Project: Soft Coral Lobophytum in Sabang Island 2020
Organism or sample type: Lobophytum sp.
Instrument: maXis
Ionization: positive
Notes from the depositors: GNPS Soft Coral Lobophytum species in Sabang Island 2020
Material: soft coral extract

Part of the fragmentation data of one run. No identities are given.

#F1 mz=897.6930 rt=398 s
317.2938	100
450.3506	63
391.2751	59
93.0212	34
318.2965	31
392.2776	24
471.3262	16
451.3541	11
472.3297	9
75.0083	9
184.0518	7
428.3740	7
307.2126	6
395.3045	6
299.2842	6
99.0862	6
96.9954	5
523.2854	4
373.2562	4
895.6022	4
543.2303	4
451.2531	4
555.2709	4
545.2444	3
894.5713	3
319.3007	3
169.0263	3
241.1418	3

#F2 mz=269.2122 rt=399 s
269.2121	100
105.0388	71
145.0753	70
143.0593	63
171.0944	60
159.0927	60
131.0577	57
147.0910	53
133.0736	53
107.0548	53
119.0569	51
157.0778	49
173.1082	47
199.1287	44
213.1452	42
185.1107	41
121.0719	39
81.0349	36
161.1086	31
93.0377	25
197.1148	25
175.1261	24
95.0522	23
109.0704	23
91.0210	22
187.1251	21
169.0784	21
156.0696	20

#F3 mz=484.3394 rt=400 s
484.3398	100
360.3143	34
409.2925	17
146.9827	12
410.2991	10
361.3175	10
136.0471	3
150.0632	3
411.2983	3
440.2848	2
338.3333	2
220.1477	2
362.3198	2
206.1299	1
481.3340	1
178.0971	1
419.8219	1
339.3335	1
145.9762	1
441.2835	1
458.2936	1
276.2169	1
346.2997	1
481.8304	1
419.3201	1
164.0847	1
277.2202	1
412.3044	1

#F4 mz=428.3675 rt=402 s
84.9940	100
428.3674	96
369.2914	21
144.0758	16
370.2956	5
85.9978	4
267.2541	4
109.0706	2

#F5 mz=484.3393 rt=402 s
484.3390	100
360.3143	33
409.2926	19
146.9830	16
410.2969	12
361.3189	9
136.0459	3
411.2993	3
338.3327	3
150.0649	3
440.2818	2
206.1323	2
481.8358	1
178.1009	1
220.1474	1
346.2990	1
276.2189	1
481.3302	1
248.1834	1
362.3237	1
234.1669	1
290.2318	1
412.3066	1
145.9747	1
441.2851	1
207.1402	1
458.2933	1
162.9483	1

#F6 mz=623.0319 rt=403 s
623.0314	100
540.0035	84
477.9858	31
558.0147	28
323.1862	19
475.9897	17
393.9636	15
455.9838	14
413.9710	13
415.9653	11
541.0053	8
331.9429	7
324.1903	6
457.9773	5
351.9490	5
353.9464	5
289.9305	5
478.9828	4
325.2048	4
269.9216	4

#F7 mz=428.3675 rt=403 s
84.9939	100
428.3676	100
369.2917	18
144.0764	15
85.9979	5
370.2937	4
267.2538	4

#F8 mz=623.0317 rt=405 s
623.0323	100
540.0035	77
323.1873	45
558.0159	28
477.9861	28
393.9651	17
475.9902	16
455.9843	13
415.9663	11
413.9702	10
324.1920	9
541.0070	9
331.9431	7
351.9522	5
457.9773	4
291.9250	4
289.9293	4
395.9577	4
353.9505	4

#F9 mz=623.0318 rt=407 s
623.0324	100
540.0041	84
323.1874	72
477.9846	30
558.0159	28
475.9882	19
393.9623	16
455.9830	16
324.1906	14
413.9702	13
415.9655	10
541.0052	10
331.9433	9
351.9511	7
289.9305	6
457.9788	5
353.9461	4
329.9481	4
290.9150	4

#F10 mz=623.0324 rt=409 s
323.1870	100
623.0317	84
540.0037	68
477.9863	23
558.0148	22
324.1907	20
475.9903	15
393.9639	14
455.9825	13
415.9674	10
541.0060	8
413.9698	7
331.9425	6
351.9519	6
457.9764	4
289.9304	4
325.1973	3

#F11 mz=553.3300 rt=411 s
211.1288	100
553.3295	66
197.1122	65
169.0791	64
157.0764	64
196.1043	55
171.0937	54
145.0755	53
223.1299	53
133.0736	52
235.1303	51
195.0961	50
183.0959	49
209.1122	46
121.0364	46
207.0969	44
143.0595	42
105.0385	42
181.0787	42
237.1471	40
249.1501	38
119.0564	38
173.1098	36
221.1149	35
121.0720	35
193.0814	33
155.0612	33
208.1051	33

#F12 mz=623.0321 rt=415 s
623.0315	100
540.0046	80
477.9845	25
558.0148	25
393.9640	17
475.9884	17
455.9818	15
413.9703	11
415.9655	10
541.0040	9
331.9446	7
351.9496	7
457.9765	6
289.9296	6

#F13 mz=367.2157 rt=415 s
161.0733	100
143.0596	64
367.2166	57
133.0740	50
307.1909	45
105.0397	33
95.0167	30
107.0544	27
163.0873	26
285.2078	25
135.0903	25
145.0768	25
159.0928	23
81.0356	22
119.0578	22
121.0722	21
175.0893	20
131.0582	19
147.0911	18
93.0374	17
157.0761	16
169.0789	15
109.0338	14
177.1044	14
109.0714	14
135.0531	14
187.1286	14
95.0523	13

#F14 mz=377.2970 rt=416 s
179.1211	100
377.2963	27
180.1247	11
123.0522	9
193.1395	3
359.2866	2
109.0336	2
321.2310	2

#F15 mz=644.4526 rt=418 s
644.4525	100
104.0755	46
132.0745	16
520.5073	11
264.2548	11
502.4961	11
280.2504	6
641.5532	4
521.5084	4
503.5007	3
500.4782	3
518.4910	3
641.4111	2
105.0796	2
262.2382	2
265.2580	2
133.0776	2
642.5550	1
325.2029	1
341.1996	1
501.4809	1
135.0891	1
519.4911	1
522.5159	1
642.4235	1

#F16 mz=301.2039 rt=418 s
163.0881	100
159.0927	83
145.0751	82
107.0551	78
119.0565	73
175.0905	70
93.0369	69
133.0741	64
149.0708	64
157.0764	54
105.0392	52
135.0899	52
143.0595	50
147.0907	48
161.0731	46
185.1115	45
109.0337	42
173.1103	41
173.0736	41
121.0717	40
91.0207	40
171.0934	37
81.0348	36
131.0582	34
95.0532	34
135.0533	32
109.0698	31
191.0852	30

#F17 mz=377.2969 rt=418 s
377.2970	100
321.2316	69
123.0515	64
179.1212	38
322.2327	12
359.2838	9
109.0351	9
109.0702	7
121.0727	6
135.0527	6
107.0545	6
303.2209	5
137.0703	5
335.2474	4
105.0393	4
317.2702	4
81.0348	4
95.0521	4
133.0732	4
119.0559	3
180.1254	3
147.0906	3
149.1090	3
124.0566	3
159.0924	3
165.1041	3
97.0697	3
149.0717	3

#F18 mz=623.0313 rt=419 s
623.0323	100
540.0037	76
477.9850	33
558.0154	26
393.9625	17
475.9891	17
455.9833	15
415.9658	11
413.9705	10
541.0059	8
331.9442	8
351.9515	7
289.9317	5
395.9576	4
457.9778	4

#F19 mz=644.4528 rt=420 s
644.4535	100
502.4960	77
520.5070	76
264.2543	62
104.0752	41
641.5535	31
280.2494	28
521.5088	26
503.4993	26
518.4902	19
641.4167	18
500.4780	16
262.2378	13
642.4229	13
265.2563	12
642.5591	9
341.1971	8
135.0907	8
132.0748	8
281.2544	7
519.4952	7
327.2158	6
84.9939	5
504.5064	5
325.2053	4
297.1926	4
355.1792	4
298.1980	4

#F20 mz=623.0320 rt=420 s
623.0318	100
540.0042	86
477.9856	29
558.0149	26
393.9631	19
475.9904	17
455.9827	16
413.9694	13
415.9643	11
541.0087	10
331.9421	8
351.9496	7
289.9305	7
457.9807	4
373.9571	4

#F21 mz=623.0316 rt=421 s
623.0311	100
540.0039	88
477.9854	35
558.0161	28
475.9897	19
393.9644	17
455.9815	15
415.9650	12
331.9444	10
413.9701	9
541.0067	7
351.9489	6
478.9825	6
289.9308	5
291.9251	5
457.9791	5
395.9584	4

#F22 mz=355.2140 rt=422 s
355.2140	100
284.2813	31
311.1806	13
336.3551	7
107.0562	7
109.0702	6
149.0731	6
285.2789	6
353.1769	6
167.0096	5
312.1824	5
116.9569	5
161.1056	5
334.1613	4
90.9429	4
183.0984	4
187.1289	4
155.0589	4
142.0428	4
280.2869	4
179.0670	4
100.9413	4
81.0340	4
173.0369	4
259.0630	4
293.1703	4
157.0695	4
120.9707	4

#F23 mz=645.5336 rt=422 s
502.4954	100
520.5063	92
264.2534	70
521.5103	42
503.4984	35
643.4256	33
280.2517	29
500.4809	23
518.4875	22
104.0760	20
262.2376	18
265.2550	15
501.4810	11
522.5156	9
642.5623	9
327.2184	8
341.1991	8
642.4229	8
627.5209	7
135.0905	7
504.5010	6
519.4908	6
121.0729	5
95.0548	5
132.0757	5
281.2528	5
339.1796	5
342.2038	5

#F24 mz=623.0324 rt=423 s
623.0311	100
540.0035	86
477.9853	35
558.0159	27
475.9887	18
455.9818	16
393.9629	16
415.9655	11
413.9712	11
541.0073	10
331.9441	9
351.9504	6
333.9412	4
289.9297	4
395.9608	4
457.9799	4
478.9891	4
373.9572	4
353.9485	4
125.9629	4

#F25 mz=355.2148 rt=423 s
355.2135	100
150.9800	6
157.0788	5
135.0546	5
148.0596	5
145.0721	5
119.0563	4
143.0600	4
169.0766	4
95.0513	4
187.1252	4
284.2860	4
117.0395	4
131.0651	4
231.0421	4
121.0356	4
125.0345	4
279.1438	4
174.9980	3
179.0128	3
164.9989	3

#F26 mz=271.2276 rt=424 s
147.0909	100
119.0563	95
159.0932	83
145.0751	75
269.2115	72
105.0386	71
107.0545	70
133.0739	65
109.0712	53
161.1080	52
121.0724	48
213.1450	46
173.1098	45
95.0525	39
91.0207	38
93.0366	37
175.1247	37
81.0345	35
199.1282	33
201.1441	32
149.1059	31
135.0905	31
157.0758	30
131.0577	29
215.1613	25
271.2265	24
123.0885	24
171.0930	23

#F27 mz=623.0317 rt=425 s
623.0324	100
540.0036	83
477.9853	31
558.0173	25
393.9628	19
475.9895	18
455.9827	14
413.9699	11
541.0060	9
331.9428	8
415.9654	8
351.9516	8
289.9298	6
457.9781	6
478.9825	4
290.9150	4
353.9480	4

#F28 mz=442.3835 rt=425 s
84.9942	100
442.3826	99
383.3041	17
144.0767	12
439.2933	10
281.2697	9
350.0294	7
311.1766	6
264.2535	6
259.1532	5
126.0018	5
439.3516	5
119.0554	4
440.2894	4
109.0771	4
166.9864	4
331.2034	4
110.0739	3
145.0780	3
85.9961	3
141.0668	3
385.1943	3
282.2749	3
157.0750	3
262.2390	3
159.0916	3
105.0398	3
440.4474	3

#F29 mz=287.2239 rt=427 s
119.0567	100
105.0387	88
107.0550	82
133.0745	80
159.0926	75
145.0751	73
147.0913	67
269.2112	65
161.1088	64
173.1089	57
121.0716	56
135.0899	55
93.0364	54
157.0769	53
213.1445	50
131.0571	42
171.0949	40
185.1096	38
109.0696	38
143.0596	37
91.0205	33
95.0530	32
81.0343	31
149.1065	31
123.0888	29
175.1255	29
199.1271	26
187.1264	23

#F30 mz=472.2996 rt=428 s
472.2964	100
412.2767	81
413.2818	29
369.3465	13
469.4351	12
204.9661	9
312.2890	8
315.2231	7
375.2451	6
311.2809	6
329.3150	6
451.2595	5
368.3435	5
414.2844	4
251.0255	4
469.3345	3
470.4267	3
316.2225	3
369.1935	3
184.0501	2
128.0797	2
137.1101	2
157.0765	2
307.1067	2
367.1859	2
123.0876	2
171.0993	2
199.1276	2

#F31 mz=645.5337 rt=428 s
502.4935	100
520.5063	97
264.2545	75
521.5098	39
503.4990	34
280.2502	32
643.4302	30
500.4791	27
518.4925	23
262.2383	19
265.2552	15
519.4922	11
501.4797	10
522.5162	10
627.5207	8
642.5618	8
281.2535	7
256.2464	7
504.5005	7
135.0900	6
642.4259	6
497.1907	6
95.0531	5
121.0741	5
341.1996	5
297.1770	5
119.0578	4
183.0983	4

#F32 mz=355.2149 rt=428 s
355.2152	100
230.1259	7
173.1078	6
149.1064	6
294.2706	6
129.0433	5
312.2817	5
295.2699	5
217.0166	5
109.0729	4
162.1128	4
264.2566	4
167.0824	4
159.0922	4
213.0753	4
219.0441	4

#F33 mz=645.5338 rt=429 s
502.4962	100
520.5067	96
264.2542	74
280.2501	40
503.4977	38
521.5096	36
643.4310	33
518.4905	21
500.4835	20
262.2375	17
265.2567	14
501.4861	10
642.4229	9
519.4936	9
522.5175	7
642.5629	7
256.2490	7
504.5004	6
97.0681	6
627.5246	5
263.2427	5
147.0931	5
281.2532	5
341.2003	4
327.1853	4
119.0569	4
343.2101	4
121.0726	4

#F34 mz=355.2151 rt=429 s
355.2148	100
264.2555	10
133.0739	6
93.0373	6
121.0692	5
179.0159	5
137.0328	5
171.0900	4
230.1240	4
105.0389	4
294.2675	4
91.0205	4
266.2690	3
95.0537	3
163.0237	3
175.1217	3
145.0738	3
98.9540	3

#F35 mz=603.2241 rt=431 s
603.2249	100
499.2077	80
527.2059	78
498.2009	60
528.2079	38
500.2126	30
544.2061	16
483.2144	14
529.1875	13
543.2007	13
526.1971	11
520.2083	10
525.1927	8
501.2150	8
484.1835	7
482.2080	7
488.2150	7
516.2198	6
545.2149	6
497.1893	6
472.2238	6
485.1902	5
471.2125	4
530.1896	4
548.2021	4
559.2294	4
601.3805	4
541.2206	3

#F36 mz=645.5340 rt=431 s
502.4950	100
520.5049	92
264.2539	72
643.4307	43
521.5096	34
280.2496	32
503.4986	32
343.1849	26
518.4905	22
500.4803	20
265.2566	16
262.2373	12
642.4208	9
522.5143	9
627.5238	8
361.1949	8
642.5546	8
501.4869	7
256.2472	7
281.2533	7
519.4928	6
341.1954	6
344.1880	6
327.2155	5
97.0702	5
95.0548	5
107.0547	5
126.0036	4

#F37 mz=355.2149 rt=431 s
355.2153	100
264.2548	13
81.0329	8
135.0894	7
119.0560	6
107.0533	4
353.1791	4
247.2232	4
133.0806	4
230.1247	4
103.0011	4
265.2558	4
95.0523	4
312.2791	4
336.2807	4
191.0184	3
294.2698	3
103.0246	3
159.0893	3

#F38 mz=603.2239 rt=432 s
603.2219	100
527.2043	92
499.2097	91
498.2013	78
500.2139	42
528.2086	40
501.2253	22
529.2177	21
529.1891	17
601.3874	16
543.1985	15
544.2071	13
520.2101	12
526.1954	11
530.2219	10
471.2150	9
525.1915	9
530.1870	8
497.1975	8
483.2128	8
482.2100	7
121.0713	7
484.2231	7
545.2126	7
472.2136	7
485.1913	6
484.1915	6
483.1833	6

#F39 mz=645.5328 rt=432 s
343.1847	100
520.5061	63
502.4950	58
264.2533	49
643.4304	37
361.1971	36
521.5099	26
503.4989	26
280.2504	23
500.4783	20
518.4865	18
344.1882	17
265.2594	9
262.2373	8
362.1969	7
121.0728	7
642.4169	6
341.1993	6
504.5024	6
642.5568	6
522.5123	5
281.2548	5
501.4842	5
519.4915	5
357.1925	5
135.0916	3
355.1783	3
340.1934	3

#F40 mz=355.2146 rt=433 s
355.2156	100
140.9964	7
230.1210	6
148.0611	6
239.0425	5
145.0780	5
81.0312	5
107.0539	4
353.1777	4
124.0584	4
147.0963	4
118.0489	4
183.0962	4
341.1317	4
95.0536	4
175.0885	4
193.0832	4
297.1742	3
197.0918	3
210.1165	3
149.0694	3
159.0923	3

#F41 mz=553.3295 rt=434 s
553.3290	100
211.1286	99
319.1941	53
196.1038	52
183.0952	42
197.1112	42
157.0761	37
225.1469	34
195.0956	32
181.0804	31
121.0356	31
105.0377	30
133.0728	29
171.0945	29
169.0783	28
121.0727	27
119.0561	27
173.1094	26
145.0767	25
263.1291	25
235.1294	25
237.1470	25
223.1296	25
209.1099	25
131.0580	25
199.1280	24
143.0593	24
149.0351	22

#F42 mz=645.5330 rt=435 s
502.4939	100
520.5055	100
264.2534	86
521.5107	41
503.4989	37
643.4338	36
280.2503	33
500.4776	22
518.4909	22
262.2373	17
642.4235	16
265.2573	14
522.5159	11
121.0719	9
501.4818	9
519.4944	8
281.2519	8
343.1811	7
642.5545	7
135.0911	6
341.2011	6
107.0559	5
627.5236	5
325.2025	5
263.2416	5
256.2514	5
266.2615	4
504.5130	4

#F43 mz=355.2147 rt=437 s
355.2145	100
297.2074	16
131.0587	6
135.0941	5
148.0597	4
353.1579	4
145.0726	4
121.0730	4
130.9734	4
233.0997	4
189.0566	4
230.1261	4
269.1408	4
187.1283	3
353.2050	3
82.0409	3
169.0797	3
197.1116	3
108.0574	3

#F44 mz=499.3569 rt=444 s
499.3569	100
367.3125	3
485.3242	2
497.3083	1
368.3171	1
496.3051	1
497.3546	1
184.0506	1
122.9498	1
441.3338	1
383.2728	1
287.1672	1
364.3043	1
153.1092	1
163.1255	1
370.2537	1
155.0066	1
197.1209	1

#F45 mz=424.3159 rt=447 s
424.3155	100
360.3139	16
136.0462	6
150.0634	5
361.3171	4
409.2925	3
220.1482	3
178.0981	2
206.1327	2
346.2969	2
422.3002	1
248.1832	1
109.0192	1
290.2313	1
137.0544	1
410.2945	1
276.2161	1
151.0687	1
153.0298	1

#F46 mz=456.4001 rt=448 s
456.4000	100
84.9940	63
397.3239	16
144.0757	8
398.3262	5
85.9983	4
295.2874	3
313.2978	1
109.0713	1

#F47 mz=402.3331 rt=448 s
338.3318	100
339.3347	20
108.0170	10
340.3403	2

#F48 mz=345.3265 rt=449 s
71.0480	100
85.0659	97
75.0071	92
93.0215	90
171.0947	25
175.1261	20
97.0676	17
121.0704	16
183.0964	16
343.2126	14
105.0395	14
149.0706	13
177.1385	12
133.0719	12
109.0706	12
225.1450	12
143.0592	11
211.1261	11
147.0927	11
149.1125	11
160.0951	11
79.0184	11
157.0766	11
285.2074	11
215.1241	10
159.0973	10
173.1101	10
113.1041	10

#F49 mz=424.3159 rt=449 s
424.3154	100
360.3130	19
136.0463	7
422.2993	6
150.0646	6
409.2926	4
220.1505	3
178.0978	3
361.3170	3
248.1816	2
206.1324	2
358.2956	1
346.2979	1
109.0206	1
148.0484	1
290.2330	1
207.1363	1
383.2736	1
410.2921	1
151.0706	1
401.2878	1
137.0519	1
362.3189	1
318.2671	1
327.2495	1
169.0479	1
147.0924	1
367.1804	1

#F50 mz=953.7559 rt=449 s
345.3263	100
93.0216	27
346.3301	25
75.0077	6
327.3150	6
423.3394	5
499.3597	4
253.2726	3
133.0231	3
347.3324	3
424.3418	2
155.1561	2

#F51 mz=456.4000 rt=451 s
456.3998	100
84.9939	62
397.3253	15
144.0760	11
85.9982	4
398.3291	3
109.0715	2
295.2876	2
145.0804	2
81.0353	2
313.2998	2
453.3397	1
184.0484	1
296.2862	1
111.0842	1
